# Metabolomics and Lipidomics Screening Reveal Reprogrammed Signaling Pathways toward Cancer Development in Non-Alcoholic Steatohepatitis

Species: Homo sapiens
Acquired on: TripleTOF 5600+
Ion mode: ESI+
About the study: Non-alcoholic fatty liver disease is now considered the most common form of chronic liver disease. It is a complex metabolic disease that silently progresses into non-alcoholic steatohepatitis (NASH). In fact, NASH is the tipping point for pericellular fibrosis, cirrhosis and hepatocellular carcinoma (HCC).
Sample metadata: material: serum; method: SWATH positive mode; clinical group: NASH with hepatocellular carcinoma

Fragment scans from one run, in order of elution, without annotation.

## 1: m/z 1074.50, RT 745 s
```
504.2762 → 999
505.2745 → 344
542.2324 → 293
1051.5109 → 300
1052.1798 → 336
1052.3964 → 459
1052.6134 → 408
1053.8156 → 300
1054.0187 → 444
1054.8477 → 344
1059.6262 → 360
1059.8378 → 352
1067.5282 → 417
1068.4525 → 317
```

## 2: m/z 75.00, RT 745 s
```
51.0219 → 129
53.0028 → 146
53.0393 → 40
54.0398 → 94
58.0351 → 114
59.0490 → 999
60.0504 → 121
60.0807 → 42
61.0356 → 149
63.9984 → 65
65.0362 → 66
69.0470 → 91
70.0651 → 68
71.0644 → 61
```

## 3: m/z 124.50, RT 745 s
```
56.0481 → 152
58.0648 → 404
59.0491 → 476
59.0714 → 166
65.0397 → 286
72.0815 → 216
73.0648 → 376
77.0403 → 179
91.0554 → 161
107.0640 → 194
108.0828 → 165
118.0860 → 999
120.0777 → 185
121.0267 → 245
```

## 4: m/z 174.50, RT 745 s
```
73.0630 → 327
91.0505 → 413
93.0650 → 421
123.0758 → 329
133.0643 → 422
135.0414 → 544
135.1136 → 335
143.0752 → 372
149.0218 → 999
156.0810 → 387
162.0527 → 318
162.1144 → 494
163.0388 → 537
163.1240 → 467
```

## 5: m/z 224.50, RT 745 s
```
93.0690 → 223
95.0839 → 348
133.0989 → 250
145.0999 → 214
147.1162 → 249
149.0229 → 876
159.0635 → 273
165.0567 → 219
179.1400 → 217
197.1533 → 239
205.1582 → 999
208.1701 → 251
217.1124 → 261
220.1858 → 310
```

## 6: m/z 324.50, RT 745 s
```
193.0518 → 561
229.0976 → 627
271.1052 → 407
275.1028 → 999
295.2286 → 499
296.1377 → 550
301.1283 → 421
314.1524 → 868
314.2336 → 800
315.1430 → 411
316.2494 → 643
319.1256 → 401
319.2514 → 391
320.2120 → 434
```

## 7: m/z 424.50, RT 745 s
```
158.0801 → 81
175.1442 → 70
209.1325 → 101
213.1629 → 79
227.1408 → 92
319.2418 → 191
321.2544 → 133
337.2518 → 363
338.2547 → 104
339.2672 → 220
412.2840 → 905
413.2878 → 318
414.2990 → 999
415.3027 → 281
```

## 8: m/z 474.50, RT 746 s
```
319.2422 → 170
337.2528 → 357
338.2577 → 146
412.2838 → 999
413.2871 → 388
414.2979 → 280
415.3033 → 102
430.2942 → 521
431.2990 → 206
448.3045 → 268
449.3091 → 94
466.3147 → 400
467.3199 → 198
472.3022 → 118
```

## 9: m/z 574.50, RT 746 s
```
343.2606 → 651
357.2790 → 870
510.2631 → 269
517.2420 → 275
526.2375 → 360
553.2515 → 267
554.2622 → 436
555.2590 → 382
557.2321 → 418
557.3669 → 289
559.1545 → 999
560.1565 → 259
561.3094 → 232
565.2787 → 273
```

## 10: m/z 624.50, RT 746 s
```
355.0671 → 581
381.3138 → 467
399.3254 → 520
414.2981 → 730
415.2971 → 256
417.3341 → 353
432.3112 → 963
433.3136 → 287
450.3222 → 818
453.3497 → 261
526.2513 → 332
542.2276 → 396
610.1760 → 999
611.1800 → 560
```

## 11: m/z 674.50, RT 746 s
```
413.2974 → 135
429.0876 → 148
491.3146 → 197
526.2561 → 148
542.2238 → 237
543.2324 → 142
651.3666 → 149
657.3210 → 162
664.3000 → 732
665.3135 → 479
666.3159 → 193
667.3387 → 999
668.3457 → 441
669.3456 → 245
```

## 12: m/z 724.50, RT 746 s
```
488.2923 → 999
526.2419 → 768
542.2195 → 649
702.2653 → 498
703.2936 → 510
704.3075 → 498
705.3008 → 525
706.3146 → 780
707.3190 → 513
710.3593 → 458
713.3406 → 542
714.2935 → 687
721.3403 → 450
722.2084 → 517
```

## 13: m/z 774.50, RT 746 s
```
412.2793 → 351
488.2889 → 671
504.2684 → 999
526.2427 → 448
752.3835 → 546
755.3670 → 410
758.2275 → 724
759.2235 → 600
763.3950 → 476
767.3425 → 374
768.0046 → 452
769.3843 → 591
770.4222 → 680
772.4586 → 526
```

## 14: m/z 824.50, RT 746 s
```
120.0802 → 606
129.1022 → 591
159.0906 → 888
488.2983 → 805
504.2780 → 861
542.2282 → 737
783.9227 → 550
804.4117 → 706
807.3894 → 750
811.4081 → 642
812.4490 → 559
813.4318 → 999
814.4294 → 696
818.7117 → 535
```

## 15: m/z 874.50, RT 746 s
```
414.2982 → 999
432.3039 → 294
488.2926 → 308
504.2668 → 524
542.2319 → 385
857.4537 → 436
860.4604 → 306
861.4250 → 279
862.5757 → 372
863.3236 → 344
865.9871 → 306
868.4677 → 460
870.4586 → 323
871.4420 → 301
```

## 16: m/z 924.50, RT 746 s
```
412.2847 → 285
430.2973 → 368
448.3068 → 309
466.3186 → 999
467.3216 → 332
472.3033 → 194
488.2900 → 885
489.2943 → 272
504.2725 → 177
900.6377 → 209
915.6298 → 301
916.6340 → 322
921.6069 → 180
922.6365 → 150
```

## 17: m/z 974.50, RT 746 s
```
488.2968 → 213
489.2991 → 78
504.2707 → 999
505.2735 → 325
506.2726 → 162
526.2482 → 94
542.2265 → 53
953.6082 → 295
954.5994 → 233
955.6051 → 94
969.5782 → 519
970.5873 → 305
971.5750 → 206
972.6038 → 45
```

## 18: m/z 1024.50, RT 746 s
```
488.2892 → 230
504.2753 → 436
542.2279 → 772
543.2361 → 242
1007.5433 → 999
1008.5388 → 773
1009.5599 → 296
1010.5284 → 320
1013.2661 → 254
1013.5180 → 570
1014.5334 → 340
1015.5293 → 379
1015.7520 → 219
1017.0683 → 254
```

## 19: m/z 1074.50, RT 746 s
```
504.2691 → 999
1051.9313 → 377
1052.4655 → 453
1052.5872 → 439
1053.9608 → 384
1054.8190 → 412
1056.4839 → 412
1056.9919 → 460
1060.1329 → 372
1060.5515 → 413
1062.5697 → 370
1069.4377 → 379
1071.4943 → 785
1072.5139 → 408
```

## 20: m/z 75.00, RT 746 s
```
53.0033 → 113
53.0403 → 107
55.0568 → 48
57.0362 → 55
58.0384 → 38
58.0700 → 77
59.0495 → 999
60.0503 → 76
60.0789 → 95
61.0312 → 185
63.0234 → 39
65.0393 → 79
69.0454 → 115
72.0812 → 76
```

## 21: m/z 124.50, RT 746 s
```
58.0639 → 573
59.0480 → 241
59.0725 → 149
65.0377 → 288
72.0793 → 159
73.0639 → 183
77.0358 → 169
107.0685 → 138
108.0766 → 167
109.0843 → 134
114.0877 → 125
118.0857 → 999
119.0889 → 105
121.0224 → 94
```

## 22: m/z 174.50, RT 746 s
```
69.0688 → 418
73.0638 → 417
77.0384 → 368
91.0519 → 369
93.0640 → 383
105.0698 → 379
107.0825 → 410
135.0454 → 512
135.0971 → 525
142.9858 → 368
149.0224 → 999
149.1195 → 430
163.0399 → 932
172.1072 → 358
```

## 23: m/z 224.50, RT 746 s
```
55.0542 → 307
67.0545 → 366
69.0694 → 299
77.0381 → 290
79.0530 → 284
81.0686 → 295
91.0540 → 243
95.0848 → 443
121.0285 → 250
129.0693 → 307
149.0239 → 999
205.1596 → 409
214.1843 → 245
220.1864 → 226
```

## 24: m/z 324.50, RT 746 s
```
199.1299 → 541
229.0965 → 585
241.0967 → 400
275.1013 → 521
289.1205 → 410
293.2171 → 455
295.2281 → 414
297.1493 → 566
301.1418 → 572
307.1288 → 690
314.1483 → 800
314.2298 → 999
315.1291 → 926
320.2892 → 432
```

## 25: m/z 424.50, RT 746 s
```
158.0799 → 99
175.1458 → 80
201.1623 → 123
215.1777 → 100
319.2395 → 87
321.2562 → 227
337.2508 → 191
339.2661 → 369
340.2701 → 85
412.2827 → 477
413.2872 → 174
414.2974 → 999
415.3015 → 456
416.3053 → 96
```

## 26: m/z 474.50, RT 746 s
```
319.2404 → 170
337.2523 → 366
339.2676 → 163
412.2831 → 999
413.2877 → 345
414.2985 → 688
415.3027 → 323
430.2936 → 523
431.2985 → 152
432.3093 → 224
448.3052 → 270
466.3150 → 402
467.3189 → 177
472.3013 → 360
```

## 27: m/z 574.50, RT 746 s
```
343.2642 → 385
357.2780 → 999
510.2583 → 390
517.2454 → 249
519.2892 → 226
526.2375 → 571
553.2501 → 253
555.2634 → 293
557.2331 → 596
558.2355 → 390
559.1571 → 913
560.1589 → 294
561.1668 → 289
569.2910 → 231
```

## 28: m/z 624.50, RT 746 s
```
355.0698 → 490
356.0732 → 239
381.3153 → 486
399.3251 → 539
414.3023 → 677
417.3352 → 315
432.3106 → 848
450.3255 → 497
526.2484 → 255
607.2936 → 267
609.2971 → 251
610.1838 → 999
611.1909 → 569
612.1901 → 348
```

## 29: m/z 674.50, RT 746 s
```
488.2756 → 163
491.3085 → 189
526.2342 → 250
527.2383 → 96
542.2302 → 198
651.3541 → 235
661.3013 → 94
663.2956 → 104
664.3059 → 736
665.3152 → 428
666.3080 → 91
667.3458 → 999
668.3547 → 350
669.3492 → 166
```

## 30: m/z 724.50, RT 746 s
```
526.2433 → 999
702.2831 → 604
704.4368 → 524
705.3224 → 711
709.3685 → 460
711.3333 → 540
712.3799 → 409
714.3689 → 436
717.3541 → 461
718.3192 → 449
719.3629 → 624
721.2117 → 625
721.3403 → 517
722.2104 → 437
```

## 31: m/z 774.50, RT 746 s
```
159.0929 → 317
472.3036 → 305
488.2871 → 999
489.2807 → 328
504.2776 → 354
526.2477 → 481
542.2296 → 337
753.3647 → 443
758.2312 → 984
760.4277 → 350
762.4183 → 570
768.4458 → 466
769.3882 → 878
770.4070 → 496
```

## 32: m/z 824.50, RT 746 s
```
120.0799 → 404
159.0917 → 339
488.2873 → 999
489.3015 → 386
504.2744 → 953
526.2281 → 485
802.4372 → 330
809.4203 → 333
812.3904 → 293
813.4189 → 595
814.1458 → 407
817.4396 → 335
818.7295 → 293
822.4503 → 311
```

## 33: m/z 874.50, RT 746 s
```
339.2690 → 69
414.2983 → 999
415.3039 → 277
432.3079 → 469
433.3120 → 62
450.3202 → 252
488.2776 → 107
504.2710 → 108
853.4256 → 70
857.4500 → 73
860.4857 → 62
862.5467 → 53
863.4493 → 70
865.9789 → 54
```

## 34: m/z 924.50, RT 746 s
```
414.3036 → 150
415.3052 → 189
430.2955 → 134
466.3163 → 333
467.3235 → 118
472.3065 → 297
488.2835 → 999
489.2874 → 450
490.2817 → 143
900.6408 → 398
901.6468 → 215
915.6295 → 181
921.6190 → 324
922.6269 → 209
```

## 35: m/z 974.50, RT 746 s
```
488.2966 → 147
504.2738 → 999
505.2776 → 404
506.2763 → 169
510.2628 → 57
526.2432 → 168
527.2463 → 54
542.2290 → 110
953.6093 → 234
954.5955 → 158
955.6050 → 76
969.5871 → 331
970.5846 → 196
971.5869 → 131
```

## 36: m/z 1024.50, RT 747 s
```
488.2874 → 302
504.2670 → 392
542.2216 → 422
1007.5303 → 999
1008.5435 → 431
1009.5350 → 343
1010.5353 → 215
1013.5212 → 974
1014.5235 → 593
1015.5280 → 387
1016.4304 → 223
1016.5374 → 199
1019.6923 → 227
1020.4103 → 244
```

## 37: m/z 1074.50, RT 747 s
```
488.2791 → 664
504.2694 → 822
526.2409 → 384
1050.7722 → 416
1052.4465 → 491
1052.5469 → 625
1053.8577 → 402
1055.5029 → 999
1056.6494 → 373
1056.9170 → 431
1057.3868 → 447
1057.5239 → 418
1071.4792 → 885
1072.4794 → 699
```

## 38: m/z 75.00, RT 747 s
```
53.0027 → 122
53.0394 → 149
55.0554 → 56
56.0499 → 91
57.0319 → 42
58.0651 → 86
59.0493 → 999
60.0463 → 44
60.0803 → 86
61.0384 → 247
67.0548 → 61
69.0458 → 201
70.0628 → 78
72.0419 → 71
```

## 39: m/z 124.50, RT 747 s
```
58.0640 → 382
59.0489 → 499
59.0714 → 271
65.0376 → 285
67.0534 → 179
70.0642 → 157
72.0793 → 245
73.0641 → 383
77.0372 → 200
91.0524 → 202
111.0718 → 143
115.0528 → 160
118.0855 → 999
119.0895 → 146
```

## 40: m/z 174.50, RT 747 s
```
59.0471 → 450
79.0529 → 366
81.0675 → 306
84.9582 → 321
105.0671 → 348
115.0553 → 307
133.0651 → 413
135.0420 → 832
135.1086 → 415
149.0217 → 999
157.0808 → 358
158.0992 → 349
162.1135 → 513
163.0384 → 649
```

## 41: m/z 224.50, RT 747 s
```
67.0554 → 295
93.0692 → 222
95.0863 → 378
129.0716 → 255
145.1011 → 233
149.0252 → 999
159.0650 → 341
161.1335 → 240
165.0590 → 362
189.1184 → 238
205.1605 → 609
208.1691 → 268
214.1829 → 265
219.1785 → 332
```

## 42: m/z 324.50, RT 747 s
```
123.0428 → 436
193.0477 → 719
217.0178 → 404
229.0950 → 683
275.1001 → 923
277.2076 → 490
287.1375 → 398
296.1336 → 584
302.2365 → 408
307.1296 → 502
314.1534 → 999
315.1286 → 803
316.1461 → 408
321.2591 → 610
```

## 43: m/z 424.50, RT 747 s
```
158.0800 → 175
161.1316 → 125
175.1463 → 139
201.1623 → 213
215.1780 → 182
321.2558 → 421
322.2598 → 110
337.2517 → 135
339.2667 → 679
340.2709 → 178
412.2831 → 322
414.2975 → 999
415.3030 → 579
416.3056 → 125
```

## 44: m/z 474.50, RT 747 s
```
321.2548 → 211
337.2510 → 399
339.2655 → 332
412.2830 → 965
413.2859 → 344
414.2964 → 999
415.3020 → 724
430.2937 → 525
432.3075 → 393
433.3133 → 202
448.3041 → 278
450.3183 → 254
466.3133 → 423
472.3005 → 692
```

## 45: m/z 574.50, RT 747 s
```
343.2657 → 513
357.2769 → 957
501.2978 → 239
510.2631 → 483
517.2452 → 421
519.2972 → 307
526.2261 → 999
527.2253 → 206
551.2361 → 281
553.2629 → 241
557.2318 → 605
559.1634 → 759
560.1668 → 238
568.2303 → 249
```

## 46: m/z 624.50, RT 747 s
```
355.0707 → 544
381.3131 → 551
399.3204 → 482
414.2972 → 620
417.3292 → 273
432.3092 → 773
433.3107 → 262
450.3184 → 526
526.2380 → 333
608.3309 → 488
610.1817 → 999
611.1891 → 379
611.3652 → 253
612.1855 → 377
```

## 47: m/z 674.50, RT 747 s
```
414.2975 → 165
429.0880 → 166
488.2840 → 176
491.3081 → 142
526.2317 → 460
651.3702 → 207
656.3477 → 132
662.1620 → 136
664.3087 → 524
665.3080 → 330
666.3088 → 149
667.3450 → 999
668.3510 → 356
669.3349 → 191
```

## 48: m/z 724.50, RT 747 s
```
255.1118 → 328
414.2948 → 386
488.2839 → 999
526.2340 → 414
542.2211 → 327
702.2673 → 437
704.4467 → 559
707.3226 → 464
708.3950 → 358
710.3615 → 333
711.3391 → 415
715.3901 → 351
719.2322 → 483
722.3670 → 370
```

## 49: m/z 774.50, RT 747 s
```
159.0925 → 208
414.3000 → 461
432.3106 → 276
450.3188 → 297
472.3058 → 337
488.2775 → 999
489.2825 → 397
504.2745 → 292
526.2458 → 258
746.4119 → 211
750.3536 → 212
758.2257 → 400
765.3665 → 276
770.4128 → 257
```

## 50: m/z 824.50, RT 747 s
```
120.0800 → 644
159.0936 → 447
369.2012 → 628
488.2865 → 839
504.2653 → 999
526.2421 → 553
805.3170 → 485
808.9651 → 529
809.3695 → 608
813.4247 → 930
814.4364 → 731
815.3285 → 489
816.4468 → 532
819.4516 → 457
```

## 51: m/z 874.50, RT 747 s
```
321.2575 → 35
339.2667 → 68
414.2987 → 999
415.3031 → 340
432.3090 → 523
433.3131 → 147
450.3200 → 340
451.3216 → 82
488.2733 → 46
504.2728 → 21
853.4194 → 28
857.4556 → 32
861.4918 → 20
867.4745 → 20
```

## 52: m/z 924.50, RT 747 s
```
414.2985 → 205
415.3028 → 443
433.3138 → 105
466.3148 → 200
472.3014 → 287
473.3059 → 121
488.2759 → 999
489.2796 → 537
490.2776 → 285
900.6354 → 445
901.6397 → 233
915.6316 → 113
921.6169 → 358
922.6202 → 208
```

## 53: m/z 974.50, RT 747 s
```
488.2917 → 77
504.2720 → 999
505.2760 → 304
506.2763 → 148
510.2609 → 73
526.2396 → 207
542.2259 → 77
953.5963 → 223
954.5922 → 154
955.5883 → 84
959.5807 → 75
969.5908 → 192
970.5807 → 122
971.5766 → 69
```

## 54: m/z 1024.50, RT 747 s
```
488.2790 → 207
504.2711 → 182
542.2278 → 211
1007.5331 → 337
1008.5355 → 224
1009.5206 → 133
1010.5624 → 146
1013.5160 → 999
1014.5156 → 584
1015.5139 → 350
1016.4971 → 258
1017.4932 → 203
1018.6468 → 138
1019.6075 → 153
```

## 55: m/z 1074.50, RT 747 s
```
488.2751 → 306
504.2738 → 384
1051.2051 → 331
1051.4749 → 287
1051.6219 → 297
1052.4768 → 380
1053.8533 → 385
1055.4924 → 412
1056.4994 → 367
1058.5647 → 333
1059.5060 → 303
1071.4567 → 999
1072.4579 → 588
1074.4974 → 364
```

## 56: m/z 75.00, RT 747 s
```
50.0146 → 47
53.0024 → 165
53.0396 → 39
56.0481 → 30
57.0345 → 40
59.0504 → 999
60.0553 → 181
60.0797 → 160
61.0279 → 141
61.0407 → 36
65.0404 → 59
69.0459 → 145
70.0669 → 100
72.0832 → 91
```

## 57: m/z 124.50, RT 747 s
```
58.0652 → 593
59.0494 → 320
65.0385 → 223
72.0814 → 165
73.0644 → 209
77.0379 → 161
79.0556 → 120
91.0548 → 140
93.0572 → 250
108.0810 → 236
114.0929 → 133
118.0859 → 999
121.0293 → 203
122.0950 → 131
```

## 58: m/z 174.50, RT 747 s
```
81.0687 → 363
93.0660 → 386
107.0835 → 266
120.0842 → 255
130.0637 → 266
134.0589 → 262
135.0447 → 587
135.1044 → 343
143.0959 → 314
149.0235 → 999
151.1056 → 315
162.1173 → 267
163.0422 → 416
163.1195 → 347
```

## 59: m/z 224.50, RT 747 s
```
81.0701 → 261
91.0534 → 242
93.0706 → 314
95.0850 → 311
149.0233 → 999
159.0636 → 281
161.1348 → 245
183.1268 → 240
197.1537 → 240
205.1593 → 858
206.1673 → 294
208.1726 → 236
217.1087 → 317
220.1842 → 325
```

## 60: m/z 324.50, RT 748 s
```
173.1240 → 270
193.0484 → 303
269.1265 → 268
275.0997 → 389
295.2254 → 323
297.1359 → 303
301.1373 → 269
314.1440 → 460
314.2361 → 378
315.1345 → 999
315.2362 → 281
316.2434 → 364
321.2526 → 563
322.2599 → 308
```

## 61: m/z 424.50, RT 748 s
```
158.0810 → 231
161.1316 → 160
175.1474 → 172
201.1631 → 288
215.1794 → 222
321.2579 → 511
322.2603 → 135
337.2527 → 132
339.2686 → 803
340.2733 → 282
412.2846 → 298
414.2995 → 999
415.3053 → 936
416.3089 → 174
```

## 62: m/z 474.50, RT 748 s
```
321.2555 → 228
337.2517 → 251
339.2664 → 402
340.2705 → 177
412.2834 → 698
413.2874 → 218
414.2978 → 999
415.3026 → 725
416.3063 → 253
430.2946 → 358
432.3086 → 336
450.3201 → 241
466.3142 → 266
472.3010 → 599
```

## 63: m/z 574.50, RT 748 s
```
343.2648 → 677
357.2814 → 610
358.2828 → 308
414.3053 → 335
510.2549 → 660
517.2473 → 430
519.2908 → 338
526.2352 → 809
553.2427 → 424
554.2777 → 292
555.2569 → 286
557.2375 → 604
559.1586 → 999
560.1564 → 268
```

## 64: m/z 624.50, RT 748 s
```
355.0666 → 628
356.0664 → 287
381.3163 → 825
382.3158 → 263
399.3253 → 682
414.2973 → 764
417.3329 → 472
432.3086 → 774
450.3193 → 546
453.3544 → 280
607.2709 → 310
610.1775 → 999
611.1762 → 470
612.1835 → 400
```

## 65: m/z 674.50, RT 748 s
```
414.3013 → 91
429.0912 → 95
491.3113 → 140
526.2330 → 223
651.3716 → 215
652.3792 → 98
653.3846 → 96
657.2418 → 115
664.3086 → 556
665.3047 → 245
666.3247 → 135
667.3456 → 999
668.3498 → 465
669.3514 → 165
```

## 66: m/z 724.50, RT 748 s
```
414.3039 → 411
488.2796 → 491
526.2366 → 430
702.2767 → 460
705.2816 → 822
707.3275 → 574
708.3691 → 582
714.3129 → 473
715.3373 → 473
719.2279 → 999
720.2460 → 410
721.2122 → 850
722.2266 → 374
722.3721 → 868
```

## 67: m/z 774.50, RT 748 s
```
414.2984 → 578
432.3119 → 387
450.3168 → 402
472.2966 → 396
488.2728 → 999
489.2746 → 445
757.3973 → 277
758.2093 → 246
759.2186 → 412
762.4066 → 266
763.4224 → 293
765.3365 → 246
769.3970 → 369
772.4310 → 241
```

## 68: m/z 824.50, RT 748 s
```
120.0804 → 591
159.0916 → 590
369.2063 → 522
488.2791 → 999
504.2743 → 497
783.4228 → 521
807.2551 → 484
813.4260 → 840
814.4436 → 809
817.4142 → 642
818.4470 → 907
818.7247 → 466
819.4322 → 477
819.9128 → 487
```

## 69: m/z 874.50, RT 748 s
```
321.2574 → 35
339.2694 → 95
340.2741 → 16
414.3000 → 999
415.3055 → 352
416.3060 → 18
432.3116 → 586
433.3162 → 150
450.3230 → 405
451.3264 → 81
488.2778 → 33
857.4494 → 18
859.9824 → 19
862.4701 → 16
```

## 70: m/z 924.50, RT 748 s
```
414.2993 → 192
415.3021 → 547
432.3093 → 131
466.3152 → 179
472.3009 → 269
488.2750 → 999
489.2803 → 528
490.2775 → 226
899.6340 → 134
900.6363 → 448
901.6417 → 260
915.6273 → 122
921.6155 → 336
922.6216 → 215
```

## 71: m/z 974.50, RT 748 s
```
504.2686 → 999
505.2736 → 357
506.2720 → 143
510.2576 → 145
526.2340 → 348
527.2343 → 125
542.2245 → 103
953.5916 → 265
954.6011 → 181
955.5963 → 86
959.5717 → 133
960.5753 → 94
969.5795 → 217
970.5815 → 125
```

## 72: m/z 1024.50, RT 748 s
```
488.2741 → 191
504.2664 → 148
526.2323 → 144
542.2254 → 237
1000.5488 → 136
1007.5358 → 304
1013.2759 → 145
1013.5170 → 999
1014.5193 → 582
1014.7612 → 168
1015.5037 → 562
1016.5185 → 216
1017.5329 → 139
1018.0055 → 135
```

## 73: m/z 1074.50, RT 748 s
```
488.2764 → 937
504.2667 → 405
1015.5131 → 307
1051.0177 → 312
1051.4612 → 443
1053.5464 → 358
1053.9396 → 357
1055.4935 → 648
1057.4980 → 359
1058.6499 → 307
1059.5122 → 302
1063.5884 → 381
1071.4609 → 999
1072.4781 → 687
```

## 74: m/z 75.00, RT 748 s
```
50.0141 → 58
51.0201 → 134
53.0005 → 119
53.0366 → 119
55.0548 → 78
58.8686 → 51
59.0481 → 999
60.0787 → 135
61.0276 → 152
63.0200 → 116
65.0377 → 46
69.0438 → 297
70.0646 → 54
72.0781 → 48
```

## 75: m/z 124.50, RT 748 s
```
58.0637 → 653
59.0492 → 413
59.0717 → 138
65.0363 → 265
72.0795 → 130
73.0632 → 272
77.0381 → 209
79.0544 → 142
80.0462 → 137
93.0553 → 179
107.0648 → 137
118.0864 → 999
121.0289 → 249
122.0961 → 205
```

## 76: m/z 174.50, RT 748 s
```
73.0659 → 350
79.0508 → 383
93.0678 → 304
105.0686 → 350
107.0480 → 363
133.0649 → 353
135.0423 → 502
135.1003 → 271
149.0230 → 999
158.0950 → 475
162.1148 → 276
163.0404 → 529
163.0710 → 275
170.0963 → 387
```

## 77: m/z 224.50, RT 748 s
```
57.0700 → 154
81.0687 → 181
95.0866 → 263
129.0664 → 151
149.0236 → 442
159.0637 → 255
197.1535 → 157
205.1579 → 999
208.1710 → 169
213.1507 → 152
214.1818 → 152
219.1749 → 165
220.1834 → 418
221.1840 → 150
```

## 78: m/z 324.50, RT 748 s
```
193.0479 → 733
199.1661 → 519
229.0974 → 557
267.1816 → 562
275.1012 → 643
277.2152 → 520
296.1448 → 428
307.1288 → 497
311.2314 → 440
314.1544 → 551
314.2321 → 431
315.1346 → 999
321.2562 → 710
322.2701 → 448
```

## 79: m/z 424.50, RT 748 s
```
147.1152 → 132
158.0799 → 266
161.1313 → 174
175.1463 → 203
201.1626 → 331
215.1780 → 290
321.2559 → 618
322.2597 → 217
339.2657 → 900
340.2696 → 238
412.2834 → 308
414.2979 → 999
415.3024 → 640
416.3068 → 205
```

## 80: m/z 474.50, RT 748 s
```
321.2560 → 327
339.2665 → 528
340.2700 → 193
412.2836 → 637
413.2861 → 199
414.2969 → 999
415.3021 → 754
416.3056 → 265
430.2930 → 339
432.3084 → 369
433.3139 → 235
450.3197 → 273
466.3141 → 287
472.3021 → 621
```

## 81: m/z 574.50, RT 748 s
```
343.2626 → 403
357.2782 → 607
510.2548 → 534
517.2428 → 515
526.2330 → 999
551.2404 → 406
552.2786 → 399
557.2329 → 414
557.3526 → 324
558.2417 → 343
559.1552 → 992
560.1648 → 351
569.2544 → 341
572.3375 → 305
```

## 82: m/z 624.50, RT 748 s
```
355.0696 → 881
381.3168 → 999
399.3270 → 957
400.3315 → 379
414.2992 → 863
417.3339 → 685
432.3084 → 589
450.3230 → 574
453.3572 → 368
526.2287 → 544
575.3553 → 374
610.1760 → 962
611.1763 → 825
612.1824 → 327
```

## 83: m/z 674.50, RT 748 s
```
429.1602 → 180
475.3396 → 133
488.2809 → 129
491.3126 → 153
526.2338 → 200
651.3664 → 220
652.3698 → 114
653.3395 → 136
664.3080 → 509
665.3145 → 271
666.3011 → 182
667.3449 → 999
668.3469 → 390
669.3474 → 240
```

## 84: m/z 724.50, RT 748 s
```
255.1100 → 380
414.2930 → 587
472.3031 → 358
488.2773 → 448
704.2757 → 290
705.3076 → 361
708.3513 → 329
715.2798 → 273
719.2275 → 999
720.2352 → 280
721.2337 → 345
721.3251 → 243
722.2208 → 224
722.3574 → 416
```

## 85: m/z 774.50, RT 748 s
```
315.1331 → 257
414.3003 → 476
432.3083 → 331
450.3131 → 367
472.2990 → 372
488.2819 → 999
489.2857 → 282
752.3413 → 280
753.3630 → 255
754.3794 → 303
758.2419 → 297
759.2139 → 283
769.3790 → 374
770.4008 → 372
```

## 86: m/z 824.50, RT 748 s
```
120.0779 → 570
129.1010 → 412
159.0892 → 577
369.2014 → 426
488.2848 → 999
504.2619 → 498
777.3209 → 454
783.3929 → 380
805.4074 → 411
806.4297 → 361
807.4105 → 519
809.3886 → 378
813.4160 → 927
820.4302 → 380
```

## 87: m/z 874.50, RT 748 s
```
158.0805 → 20
321.2581 → 43
339.2698 → 112
340.2762 → 24
414.2996 → 999
415.3057 → 487
416.3019 → 22
432.3105 → 665
433.3161 → 162
450.3215 → 406
451.3231 → 106
488.2739 → 38
861.9733 → 22
862.7422 → 20
```

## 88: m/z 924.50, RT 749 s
```
414.2989 → 289
415.3025 → 278
432.3092 → 141
433.3133 → 138
466.3148 → 175
472.3004 → 290
488.2752 → 999
489.2800 → 514
490.2760 → 302
899.6331 → 167
900.6362 → 501
901.6412 → 309
921.6165 → 359
922.6204 → 233
```

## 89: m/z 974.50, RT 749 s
```
504.2716 → 999
505.2752 → 399
506.2736 → 142
510.2614 → 169
526.2358 → 383
527.2380 → 160
542.2263 → 105
953.5936 → 249
954.5950 → 161
955.5848 → 89
959.5773 → 159
960.5737 → 110
969.5817 → 175
970.5845 → 127
```

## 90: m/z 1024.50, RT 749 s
```
488.2760 → 127
526.2345 → 152
997.5081 → 122
1000.5247 → 120
1007.5385 → 232
1009.5805 → 165
1010.0023 → 138
1011.8986 → 118
1013.5198 → 999
1014.5180 → 623
1015.5067 → 538
1016.2720 → 214
1016.5021 → 218
1017.5364 → 131
```

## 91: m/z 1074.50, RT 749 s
```
488.2822 → 316
1051.5648 → 395
1052.4415 → 423
1052.6501 → 325
1053.8071 → 294
1054.1400 → 271
1054.5258 → 440
1055.4799 → 698
1056.4968 → 448
1057.5219 → 654
1058.4974 → 359
1059.4684 → 327
1071.4587 → 999
1072.4600 → 491
```
